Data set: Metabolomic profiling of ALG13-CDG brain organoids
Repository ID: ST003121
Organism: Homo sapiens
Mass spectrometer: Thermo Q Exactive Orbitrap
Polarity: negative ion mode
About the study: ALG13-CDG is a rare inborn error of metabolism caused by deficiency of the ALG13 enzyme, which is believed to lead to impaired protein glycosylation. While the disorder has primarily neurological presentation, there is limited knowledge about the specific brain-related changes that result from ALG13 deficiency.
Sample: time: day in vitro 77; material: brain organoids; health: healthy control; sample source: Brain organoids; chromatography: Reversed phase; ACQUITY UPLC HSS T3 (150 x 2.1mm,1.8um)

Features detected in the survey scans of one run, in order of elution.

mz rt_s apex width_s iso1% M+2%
141.017 208 9.2e6 8 - -
115.921 208 2.7e6 41 - -
221.958 208 1.7e6 26 - -
116.929 208 6.7e6 11 - -
115.921 215 2.4e6 5 - -
116.929 216 6.0e6 4 - -
115.921 217 2.2e6 2 - -
235.979 217 5.0e5 4 - -
115.921 227 2.6e6 14 - -
116.929 228 6.5e6 10 - -
156.013 228 2.4e6 33 - -
119.035 231 3.8e6 24 - -
116.929 232 5.7e6 2 - -
119.035 236 3.6e6 7 - -
116.929 237 5.7e6 2 - -
153.033 239 6.7e5 10 - -
116.929 240 5.6e6 10 - -
141.017 242 9.9e6 4 - -
119.035 242 3.8e6 3 - -
119.035 245 4.2e6 5 - -
141.017 246 9.8e6 5 - -
116.929 249 5.7e6 11 - -
236.971 250 4.6e6 3 - -
115.921 251 2.3e6 3 - -
153.033 252 1.0e6 16 - -
115.921 254 2.3e6 10 - -
112.002 254 5.5e5 37 - -
213.054 255 1.3e6 36 8 33
199.038 255 4.7e5 49 8 37
153.033 258 8.9e5 5 - -
119.035 262 4.0e6 20 - -
153.033 262 7.1e5 8 - -
141.017 267 1.0e7 2 - -
156.013 268 2.7e6 78 - -
116.929 268 6.0e6 28 - -
115.921 268 2.5e6 7 - -
119.035 273 3.7e6 8 - -
141.017 273 1.0e7 2 - -
141.017 280 1.0e7 9 - -
153.033 283 5.8e5 30 - -
115.921 284 2.3e6 18 - -
119.035 286 4.1e6 20 - -
116.929 288 5.7e6 12 - -
194.049 288 1.7e6 7 6 5
221.958 294 1.7e6 63 - -
119.035 304 4.5e6 17 - -
115.921 304 2.3e6 12 - -
116.929 306 5.8e6 3 - -
141.017 309 1.1e7 2 - -
119.035 313 4.3e6 2 - -
115.921 313 2.3e6 8 - -
116.929 317 6.1e6 2 - -
119.035 317 3.9e6 4 - -
115.921 317 2.0e6 3 - -
141.017 319 1.1e7 3 - -
156.013 321 2.0e6 14 - -
115.921 324 2.4e6 7 - -
119.035 324 4.8e6 3 - -
119.035 328 4.2e6 4 - -
164.072 329 6.1e6 13 - -
164.072 332 6.8e6 2 - -
116.929 333 7.8e6 5 - -
119.035 333 5.3e6 11 - -
155.002 333 3.0e6 127 - -
115.921 333 2.5e6 15 - -
137.036 333 5.5e5 31 - -
116.929 337 7.9e6 6 - -
164.072 339 1.1e7 4 - -
116.929 343 8.2e6 6 - -
115.921 343 2.3e6 6 - -
164.072 343 1.4e7 10 10 -
341.031 343 1.2e6 17 17 -
246.075 344 8.5e5 16 15 -
340.033 344 5.8e5 14 13 42
119.035 345 4.7e6 5 - -
116.929 349 8.0e6 5 - -
119.035 352 5.3e6 13 - -
115.921 352 2.4e6 8 - -
411.935 352 4.1e5 185 - -
115.921 358 2.4e6 4 - -
221.958 358 2.4e6 189 - -
119.035 361 5.2e6 5 - -
115.921 361 2.7e6 4 - -
160.062 361 6.5e5 15 - -
141.017 363 1.2e7 3 - -
116.929 367 1.0e7 2 - -
119.035 367 4.9e6 5 - -
177.968 368 1.5e6 188 - -
222.956 369 5.9e5 185 - -
119.035 371 4.7e6 3 - -
116.929 373 1.0e7 4 - -
141.017 374 1.4e7 12 - -
119.035 374 4.4e6 9 - -
174.955 375 8.0e5 179 - -
146.046 375 2.9e6 5 - -
116.929 378 1.1e7 4 - -
220.960 378 1.5e6 183 7 -
146.046 381 1.0e7 4 - -
116.929 382 1.1e7 2 - -
116.929 384 1.3e7 5 - -
115.921 384 2.5e6 29 - -
194.906 384 5.3e5 105 - -
157.091 385 5.1e6 17 - -
156.085 385 6.1e5 17 - -
262.984 388 1.8e6 20 8 -
315.081 388 5.1e5 11 - -
128.035 389 3.2e6 19 6 -
102.056 389 2.6e6 18 4 -
168.028 389 1.6e6 20 6 -
261.987 389 1.3e6 19 8 42
228.049 389 1.3e6 21 - -
266.005 389 4.3e5 21 - -
116.929 390 1.3e7 3 - -
119.035 392 5.3e6 6 - -
116.929 393 1.4e7 7 - -
250.031 399 4.4e5 22 - -
180.067 400 1.2e6 16 - -
119.035 402 5.2e6 15 - -
115.921 407 3.0e6 16 - -
116.929 407 1.5e7 3 - -
212.075 409 9.2e6 60 - -
96.970 409 6.5e6 47 - -
132.030 410 9.3e6 5 - -
295.096 410 1.9e6 22 10 4
133.034 412 4.8e5 17 - -
132.030 414 1.1e7 3 - -
248.969 414 7.7e5 18 - -
115.921 415 3.1e6 13 - -
214.033 415 8.7e5 18 - -
247.971 415 5.3e5 15 - -
132.030 417 1.0e7 6 - -
96.970 417 7.2e6 8 - -
119.035 421 5.2e6 15 - -
96.970 424 8.8e6 4 - -
119.035 424 5.1e6 2 - -
96.970 429 1.0e7 6 - -
302.963 429 1.0e6 143 - -
303.961 431 1.5e6 111 - -
353.943 431 5.9e5 110 - -
257.925 431 4.1e5 66 - -
308.171 433 4.4e5 156 - -
270.942 437 7.4e5 129 - -
115.921 438 4.1e6 19 - -
140.986 440 7.5e5 126 - -
96.970 441 1.0e7 4 - -
176.093 442 5.0e5 324 - -
119.035 443 6.4e6 26 - -
121.030 443 3.8e6 157 - -
316.122 443 4.9e5 195 - -
112.986 443 4.5e5 225 - -
115.921 444 4.7e6 8 - -
271.940 445 3.6e6 129 - -
117.929 445 2.6e6 74 - -
155.002 449 8.8e6 54 - -
158.119 449 4.5e6 46 - -
184.896 449 6.0e5 96 - -
202.988 449 5.3e5 110 - -
236.971 450 1.1e7 190 - -
115.921 452 5.2e6 5 - -
212.075 452 6.6e6 79 - -
119.035 454 6.0e6 11 - -
167.997 456 6.4e5 24 - -
98.061 456 5.3e5 165 - -
89.926 456 4.5e5 136 - -
280.176 457 7.1e5 167 - -
96.970 461 1.5e7 2 - -
115.921 463 5.8e6 12 - -
306.192 463 5.6e5 163 - -
140.108 467 2.3e6 164 - -
207.952 468 7.4e5 132 - -
132.067 468 4.4e5 175 - -
96.970 471 1.6e7 9 - -
115.921 471 6.2e6 8 - -
547.122 472 8.5e5 12 18 -
119.035 475 6.0e6 30 - -
115.921 475 6.9e6 5 - -
290.953 477 8.6e5 122 - -
158.119 479 6.2e6 32 - -
262.166 481 1.6e6 155 - -
209.004 483 5.4e5 103 - -
445.053 484 2.1e6 13 - -
115.921 487 7.7e6 12 - -
195.044 488 6.3e5 6 - -
391.094 488 5.8e5 15 - -
237.971 489 5.3e5 134 - -
300.127 492 2.2e6 103 12 -
127.001 493 4.6e6 129 - -
322.187 494 2.3e6 163 - -
85.030 494 6.8e5 175 - -
115.921 495 9.3e6 9 3 -
158.119 495 6.4e6 14 - -
135.030 495 3.4e6 32 - -
197.059 495 5.4e5 20 - -
354.176 497 5.3e5 150 - -
171.030 497 6.3e5 55 - -
161.894 499 5.5e5 72 - -
237.871 499 8.8e5 62 - -
134.047 500 1.2e6 107 - -
171.028 500 7.9e5 71 - -
158.119 501 6.8e6 26 9 -
